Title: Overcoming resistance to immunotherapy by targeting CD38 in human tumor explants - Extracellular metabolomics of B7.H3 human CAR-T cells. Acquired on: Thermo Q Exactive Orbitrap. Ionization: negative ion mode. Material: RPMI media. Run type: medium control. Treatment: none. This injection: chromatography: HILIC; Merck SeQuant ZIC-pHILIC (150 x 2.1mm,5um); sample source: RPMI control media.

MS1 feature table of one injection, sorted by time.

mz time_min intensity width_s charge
166.054 0.65 1.5e6 17 -
95.980 0.87 9.0e5 16 -
166.054 0.95 1.6e6 28 -
95.980 0.97 8.8e5 24 -
122.036 1.19 5.0e5 5 -
121.052 1.19 5.0e5 5 -
136.051 1.19 4.4e5 5 -
148.051 1.19 4.1e5 5 -
163.062 1.19 3.4e5 5 -
145.052 1.19 3.4e5 5 -
132.056 1.19 3.1e5 5 -
95.025 1.19 2.9e5 5 -
125.035 1.19 2.8e5 5 -
179.057 1.19 2.8e5 5 -
175.062 1.19 2.5e5 5 -
95.980 1.39 9.1e5 7 -
100.985 1.51 1.2e6 48 -
287.142 1.59 2.4e6 12 2
569.243 1.59 3.8e5 13 1
286.134 1.59 3.6e5 16 2
655.422 1.61 6.1e5 9 1
697.293 1.61 5.9e5 10 1
587.384 1.61 3.1e5 8 2
274.124 1.63 2.1e6 16 2
109.040 1.63 1.7e6 5 -
121.052 1.63 1.3e6 6 -
122.036 1.63 1.3e6 5 -
136.051 1.63 1.2e6 3 -
148.051 1.63 1.1e6 5 -
132.056 1.63 9.9e5 6 -
145.052 1.63 7.4e5 5 -
134.036 1.63 7.1e5 5 -
175.062 1.63 6.9e5 3 -
133.052 1.63 6.1e5 5 -
95.025 1.63 6.0e5 5 -
111.020 1.63 5.8e5 5 -
125.035 1.63 5.2e5 6 -
179.057 1.63 5.1e5 13 -
137.035 1.63 4.8e5 6 -
915.601 1.63 4.5e5 12 1
161.046 1.63 4.3e5 5 -
166.062 1.63 4.3e5 6 -
91.030 1.63 4.2e5 5 -
123.056 1.63 4.0e5 5 -
113.035 1.63 4.0e5 6 -
258.121 1.63 4.0e5 12 -
164.046 1.63 3.9e5 12 -
239.148 1.63 3.8e5 16 -
138.031 1.63 3.7e5 5 -
150.067 1.63 3.6e5 5 -
82.041 1.63 3.6e5 5 -
110.036 1.63 3.5e5 5 -
162.067 1.63 3.3e5 5 -
202.073 1.63 3.3e5 10 -
139.051 1.63 3.2e5 14 -
119.025 1.63 3.0e5 10 -
112.040 1.63 3.0e5 5 -
273.111 1.63 2.4e5 9 -
160.051 1.63 2.4e5 5 -
153.030 1.63 2.4e5 5 -
272.118 1.64 2.4e6 14 2
489.277 1.64 5.5e5 9 1
280.116 1.64 4.6e5 16 -
463.224 1.64 3.4e5 13 -
846.591 1.64 2.7e5 16 -
280.134 1.66 1.7e6 14 -
465.288 1.66 1.2e6 13 1
266.119 1.66 1.2e6 14 2
95.980 1.66 1.1e6 22 -
421.226 1.66 8.2e5 12 1
499.148 1.66 7.3e5 12 -
547.260 1.66 7.1e5 14 1
671.143 1.66 6.2e5 12 1
485.281 1.66 5.1e5 10 1
479.304 1.66 3.1e5 12 1
353.215 1.66 2.4e5 15 -
451.272 1.68 5.9e5 12 -
397.226 1.68 5.7e5 15 -
467.304 1.68 4.8e5 15 1
282.251 1.68 3.2e5 14 -
486.135 1.68 3.0e5 15 -
441.252 1.68 2.6e5 16 -
409.166 1.68 2.5e5 17 -
281.124 1.70 1.3e6 14 -
309.173 1.70 1.0e6 13 1
471.117 1.70 8.9e5 15 -
351.160 1.70 3.9e5 12 -
337.145 1.70 3.0e5 12 -
92.928 1.70 2.7e5 16 -
374.244 1.72 2.2e6 13 1
106.041 1.72 2.1e6 5 -
166.054 1.72 1.9e6 48 -
109.040 1.72 1.6e6 5 -
327.232 1.72 1.6e6 13 1
122.036 1.72 1.4e6 5 -
148.051 1.72 1.3e6 5 -
183.011 1.72 9.7e5 13 -
163.062 1.72 9.7e5 10 -
145.052 1.72 9.4e5 5 -
136.051 1.72 8.8e5 6 -
